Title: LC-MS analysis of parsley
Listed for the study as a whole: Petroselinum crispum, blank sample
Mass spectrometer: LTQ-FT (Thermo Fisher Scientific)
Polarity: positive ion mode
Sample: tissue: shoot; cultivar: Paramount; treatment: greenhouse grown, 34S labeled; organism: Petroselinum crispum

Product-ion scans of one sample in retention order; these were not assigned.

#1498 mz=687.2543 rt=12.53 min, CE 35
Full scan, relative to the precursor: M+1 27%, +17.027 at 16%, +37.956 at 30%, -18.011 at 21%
{"mass": [435.1277,516.2351,525.1786,541.0932], "abundance": [70,64,100,22]}

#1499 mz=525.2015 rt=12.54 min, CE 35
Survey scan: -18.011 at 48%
{"mass": [183.1064,259.1137,272.1025,299.3448,325.0549,325.7113,342.8990,363.2780,443.8196,444.7414,507.1857], "abundance": [9,2,14,2,2,4,3,71,100,13,5]}

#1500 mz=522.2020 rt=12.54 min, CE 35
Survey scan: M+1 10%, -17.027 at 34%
{"mass": [148.0769,162.9041,177.9988,180.9046,258.2170,289.0023,306.7307,324.9135,339.9064,342.0830,342.8251,360.1465,468.9240,485.8101,502.9353,503.7296,504.7441], "abundance": [4,14,3,2,4,6,10,100,3,15,31,3,3,6,3,12,40]}

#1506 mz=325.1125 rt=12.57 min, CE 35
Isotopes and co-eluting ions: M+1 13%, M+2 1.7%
{"mass": [96.9493,126.9244,144.9413,162.9388,199.1232,217.0119,229.0226,240.8982,247.0840,252.9668,258.0351,258.9015,268.1666,269.2669,271.0372,288.2207,288.8668,306.8698], "abundance": [5,13,20,62,2,3,3,3,4,10,2,18,78,16,33,25,100,17]}

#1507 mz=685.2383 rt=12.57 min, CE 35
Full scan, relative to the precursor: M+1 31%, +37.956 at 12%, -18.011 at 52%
{"mass": [312.8823,325.9026,487.6989,559.8859,598.9415,649.5912], "abundance": [35,100,35,68,35,26]}

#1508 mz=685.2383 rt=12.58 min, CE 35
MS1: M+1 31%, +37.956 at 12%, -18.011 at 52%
{"mass": [204.0057,363.0468,514.5562,516.2200,525.1221,526.2996,535.1696,540.9899,605.7852], "abundance": [9,9,3,38,100,3,4,2,5]}

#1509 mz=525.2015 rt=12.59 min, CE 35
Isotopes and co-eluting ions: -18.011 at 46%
{"mass": [165.1549,183.0799,219.0303,272.0772,282.0607,291.3316,324.8990,325.6831,342.9910,345.7177,353.3508,363.2108,404.1494,406.7640,434.7892,444.1796,444.7968,507.4337], "abundance": [10,13,3,7,9,7,5,7,2,5,11,100,3,6,25,68,22,9]}

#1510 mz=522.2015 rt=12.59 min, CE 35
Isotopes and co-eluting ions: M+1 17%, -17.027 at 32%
{"mass": [163.0357,164.9690,241.2028,268.2351,288.9688,306.7063,324.9284,342.3500,343.0681,450.5445,477.0330,485.3047,486.5515,487.3796,503.8179,504.7621], "abundance": [15,2,4,3,6,4,100,17,17,5,3,5,19,9,35,73]}

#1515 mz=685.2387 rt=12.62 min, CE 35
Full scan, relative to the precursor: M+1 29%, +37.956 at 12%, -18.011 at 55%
{"mass": [314.0778,341.4235,485.9546,649.2327,666.9366,667.7156], "abundance": [31,42,47,45,100,66]}

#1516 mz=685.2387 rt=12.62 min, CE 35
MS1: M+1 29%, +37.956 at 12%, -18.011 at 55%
{"mass": [287.0154,396.9796,435.2616,516.2855,525.0348,541.1872], "abundance": [14,11,48,17,100,42]}

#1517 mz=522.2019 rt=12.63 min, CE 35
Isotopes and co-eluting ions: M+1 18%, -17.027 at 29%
{"mass": [162.8596,177.1759,180.8783,269.2170,270.3098,286.3102,288.9386,296.2838,325.0693,340.2809,342.0505,343.0185,364.1003,420.8713,468.4492,486.1977,486.9079,503.8227,504.5228,505.1338], "abundance": [14,11,2,3,6,3,10,2,100,4,16,20,7,4,4,26,35,14,51,7]}

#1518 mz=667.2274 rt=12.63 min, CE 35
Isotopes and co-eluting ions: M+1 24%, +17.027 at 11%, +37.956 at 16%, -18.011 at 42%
{"mass": [399.1237,532.6785,582.4387,648.6318,649.2914], "abundance": [32,84,30,63,100]}

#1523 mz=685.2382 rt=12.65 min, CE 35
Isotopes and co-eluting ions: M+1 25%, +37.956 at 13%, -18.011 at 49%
{"mass": [271.3046,341.2177,419.2721,430.2397,486.7284], "abundance": [88,100,89,53,78]}

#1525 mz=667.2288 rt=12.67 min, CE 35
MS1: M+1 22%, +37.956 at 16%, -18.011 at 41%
{"mass": [255.0851,256.1559,323.2036,325.3698,369.8994,399.1390,486.7835,648.8226], "abundance": [47,34,47,59,44,47,91,100]}

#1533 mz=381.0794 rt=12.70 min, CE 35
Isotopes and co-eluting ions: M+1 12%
{"mass": [123.1342,147.1124,183.1269,200.8494,219.2017,235.0826,237.0445,265.1974,276.0638,277.1194,290.0336,291.0676,297.1321,326.2432,327.3884,362.2445,363.1971,365.1027], "abundance": [7,6,15,8,49,9,8,24,15,19,100,60,6,13,10,31,57,7]}

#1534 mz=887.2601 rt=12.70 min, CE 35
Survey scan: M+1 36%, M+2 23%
{"mass": [707.2542], "abundance": [100]}

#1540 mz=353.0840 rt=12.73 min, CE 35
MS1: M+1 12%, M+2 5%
{"mass": [109.0919,140.1350,175.0569,191.1210,272.1525,275.2378,307.2555,317.2869,319.2287,323.1956,325.2376,334.0697,335.0646], "abundance": [22,31,47,22,41,29,30,61,30,26,22,24,100]}

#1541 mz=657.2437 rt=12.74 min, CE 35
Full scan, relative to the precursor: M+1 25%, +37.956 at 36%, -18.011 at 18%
{"mass": [308.9155,315.1091,345.2006,486.8605,494.8417,510.4930,597.2071,611.2903], "abundance": [3,100,4,22,16,6,5,18]}

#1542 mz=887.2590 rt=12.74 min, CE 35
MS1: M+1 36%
{"mass": [439.4047], "abundance": [100]}

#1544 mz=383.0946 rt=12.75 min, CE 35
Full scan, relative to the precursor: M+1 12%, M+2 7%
{"mass": [123.0408,201.0071,203.0038,203.9919,209.2015,220.0168,221.0526,279.1842,291.8802,293.0320,307.1113,310.2310,319.6539,337.0486,341.3856,359.6835,366.2426], "abundance": [9,19,9,7,8,11,100,20,28,12,3,15,8,4,6,5,26]}

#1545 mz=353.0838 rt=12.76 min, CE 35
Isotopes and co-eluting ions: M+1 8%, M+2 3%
{"mass": [190.8048,249.1430,282.8260,290.2929,299.0107,316.9619,335.1809], "abundance": [15,34,42,15,23,43,100]}

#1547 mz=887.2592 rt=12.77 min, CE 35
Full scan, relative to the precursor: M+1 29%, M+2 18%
{"mass": [725.1053], "abundance": [100]}

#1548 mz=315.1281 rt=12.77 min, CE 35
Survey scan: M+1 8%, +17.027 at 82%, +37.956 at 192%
{"mass": [153.0329,164.8379,166.8790,176.8425,214.0326,227.1665,255.0930,271.1987,272.0080,287.3113,296.2121,296.9672,300.2247], "abundance": [5,6,3,3,3,2,3,3,3,4,5,100,4]}

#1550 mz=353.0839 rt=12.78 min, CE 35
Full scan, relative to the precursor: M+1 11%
{"mass": [119.0151,157.0688,191.0773,262.3007,307.2616,308.0327,311.3332,335.2437], "abundance": [13,31,48,13,23,22,54,100]}

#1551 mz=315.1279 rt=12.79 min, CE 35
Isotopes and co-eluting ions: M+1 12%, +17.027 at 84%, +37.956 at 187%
{"mass": [153.0308,163.0968,164.9434,168.0678,182.9656,207.0620,225.0313,240.9362,271.1521,273.1514,296.3559,296.9669,299.2213,300.1340], "abundance": [5,3,9,3,5,2,3,3,12,3,57,100,2,6]}

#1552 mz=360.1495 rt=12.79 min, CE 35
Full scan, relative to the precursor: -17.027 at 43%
{"mass": [162.9850,188.1786,190.2358,238.1598,240.9755,271.1633,294.2465,300.3005,314.3009,324.7424,341.3943], "abundance": [3,7,8,9,7,5,8,4,4,100,73]}

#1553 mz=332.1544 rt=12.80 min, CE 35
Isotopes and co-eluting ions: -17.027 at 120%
{"mass": [105.0547,105.8501,123.0723,129.9109,152.9438,168.9713,170.0551,180.2063,204.0179,213.9676,227.2173,242.8917,255.0465,259.0441,260.1468,286.8886,288.9722,295.9998,297.0281,313.3548,315.2740], "abundance": [4,5,7,6,89,23,36,6,6,13,7,14,16,6,5,5,34,16,4,100,41]}

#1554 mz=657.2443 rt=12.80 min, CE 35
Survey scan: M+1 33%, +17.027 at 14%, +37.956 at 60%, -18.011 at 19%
{"mass": [284.1012,296.9349,314.9716,375.0004,381.2381,486.4160,494.9346,497.1567,521.2548,559.3231], "abundance": [4,10,100,6,3,7,7,3,3,5]}

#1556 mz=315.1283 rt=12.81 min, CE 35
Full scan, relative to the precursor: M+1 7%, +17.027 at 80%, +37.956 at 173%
{"mass": [153.1411,164.9369,182.9032,189.0456,199.2544,255.1074,271.0607,286.3412,296.3549,297.1053,300.2672], "abundance": [3,8,4,3,2,2,12,16,58,100,8]}

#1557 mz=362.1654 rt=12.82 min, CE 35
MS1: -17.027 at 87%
{"mass": [158.8449,164.8327,182.7956,211.0390,241.2184,243.9916,247.1380,257.1130,272.1934,281.0436,334.2960,344.1853], "abundance": [11,8,11,12,9,8,5,11,33,100,8,31]}
